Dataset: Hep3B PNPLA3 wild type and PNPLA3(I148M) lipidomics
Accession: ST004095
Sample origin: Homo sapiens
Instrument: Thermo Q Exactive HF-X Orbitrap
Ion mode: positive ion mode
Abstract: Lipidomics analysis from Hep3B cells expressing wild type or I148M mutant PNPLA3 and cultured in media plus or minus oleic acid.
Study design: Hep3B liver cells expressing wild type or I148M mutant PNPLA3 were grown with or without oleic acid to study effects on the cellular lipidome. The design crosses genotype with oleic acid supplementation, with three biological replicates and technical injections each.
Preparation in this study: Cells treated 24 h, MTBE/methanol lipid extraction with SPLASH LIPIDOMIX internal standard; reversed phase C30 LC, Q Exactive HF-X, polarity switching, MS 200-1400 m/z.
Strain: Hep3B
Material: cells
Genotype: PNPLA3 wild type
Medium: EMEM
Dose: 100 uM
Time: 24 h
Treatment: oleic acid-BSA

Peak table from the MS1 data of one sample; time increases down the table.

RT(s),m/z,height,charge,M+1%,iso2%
660,904.5902,2.0e6,-,-,-
660,1544.0657,1.7e6,1,112,79
660,739.5957,1.5e6,-,-,-
660,722.5121,1.0e6,-,-,-
661,911.5650,3.3e6,-,-,-
661,627.5341,2.1e6,-,-,-
661,882.6122,1.5e6,-,-,-
661,771.5121,1.5e6,-,-,-
662,1548.0971,5.6e6,1,71,49
662,1572.1001,4.0e6,1,140,57
662,733.9117,1.2e6,-,-,-
664,726.7963,4.6e6,-,-,-
664,732.6741,3.7e6,-,-,-
664,1488.0950,2.9e6,1,78,-
664,732.7170,2.2e6,-,-,-
664,796.5838,1.5e6,-,-,-
664,744.0427,1.1e6,-,-,-
665,732.6522,5.0e6,-,-,-
665,678.5436,3.2e6,-,-,-
665,884.6143,2.9e6,-,-,-
665,732.9022,1.9e6,-,-,-
666,1564.1297,3.9e6,1,103,-
666,805.5540,2.9e6,-,-,-
666,732.4099,2.6e6,-,-,-
666,302.7925,1.9e6,-,-,-
667,752.5230,3.7e6,-,-,-
667,1512.0919,1.8e6,-,-,-
667,736.5660,6.2e6,-,-,-
667,726.7881,6.0e6,1,49,-
667,738.3816,5.9e6,-,-,-
667,214.3974,4.0e6,-,-,-
667,732.1874,3.9e6,1,41,-
667,739.3974,2.8e6,-,-,-
667,783.4876,2.3e6,-,-,-
667,1571.0992,1.7e6,-,-,-
668,804.5492,5.8e6,-,-,-
668,854.5749,5.5e6,-,-,-
669,1493.1234,4.4e6,1,31,-
669,549.4871,3.3e6,-,-,-
669,1422.0511,2.9e6,-,-,-
669,732.9349,2.5e6,-,-,-
670,550.4911,2.0e6,-,-,-
670,734.5197,1.9e6,-,-,-
671,1590.1457,3.4e6,-,-,-
671,1448.0682,2.8e6,1,89,-
671,732.6961,2.4e6,-,-,-
671,732.3882,2.1e6,-,-,-
671,1487.0836,1.6e6,-,-,-
672,862.5582,4.4e6,-,-,-
672,1597.1171,2.1e6,-,-,-
673,736.5113,4.9e6,1,52,-
673,830.5675,3.6e6,1,61,-
673,820.5873,1.4e6,-,-,-
674,651.5349,5.6e6,1,40,-
674,1591.1515,2.5e6,-,-,-
674,1569.0905,2.5e6,1,88,-
674,1616.1601,2.2e6,1,77,-
674,1595.1079,5.1e6,1,79,-
674,1621.1240,3.3e6,1,96,-
674,1594.1047,2.8e6,-,-,-
674,837.5926,1.6e6,-,-,-
674,1671.1450,1.3e6,-,-,-
674,885.5462,1.2e6,-,-,-
675,1603.0797,4.0e6,1,86,-
675,1576.0576,3.5e6,1,117,63
675,202.1471,9.6e5,-,-,-
676,575.5027,4.7e6,-,-,-
676,842.5691,3.0e6,1,78,-
676,796.5840,1.2e6,-,-,-
676,1450.0733,1.1e6,-,-,-
677,1548.0995,4.9e6,1,93,-
677,506.4929,2.5e6,-,-,-
678,1456.0351,3.1e6,1,97,-
678,1605.0849,1.6e6,-,-,-
678,1602.0720,1.5e6,-,-,-
679,1574.1146,2.8e6,1,118,-
679,1519.1392,2.7e6,-,-,-
679,1521.0829,2.1e6,-,-,-
679,758.6953,2.0e6,-,-,-
679,758.1773,1.6e6,-,-,-
679,313.2732,1.2e6,-,-,-
680,758.6726,3.4e6,-,-,-
680,1528.0541,3.3e6,1,110,67
680,1502.0368,2.7e6,1,121,63
680,1627.0778,3.6e6,1,111,66
681,551.5029,7.1e6,1,35,-
681,758.6327,5.7e6,-,-,-
681,1527.1092,3.8e6,-,-,-
681,788.5166,2.9e6,-,-,-
681,758.4414,1.9e6,-,-,-
681,860.6154,1.5e6,-,-,-
682,341.3047,2.3e6,-,-,-
682,1649.0866,2.1e6,1,141,-
682,1696.1436,1.7e6,-,-,-
683,1645.1267,4.3e6,1,108,64
683,909.5454,3.5e6,1,56,-
683,214.3965,3.2e6,-,-,-
683,1619.1089,1.9e6,1,102,-
684,1791.1490,4.5e6,1,115,73
684,778.5370,2.7e6,1,54,-
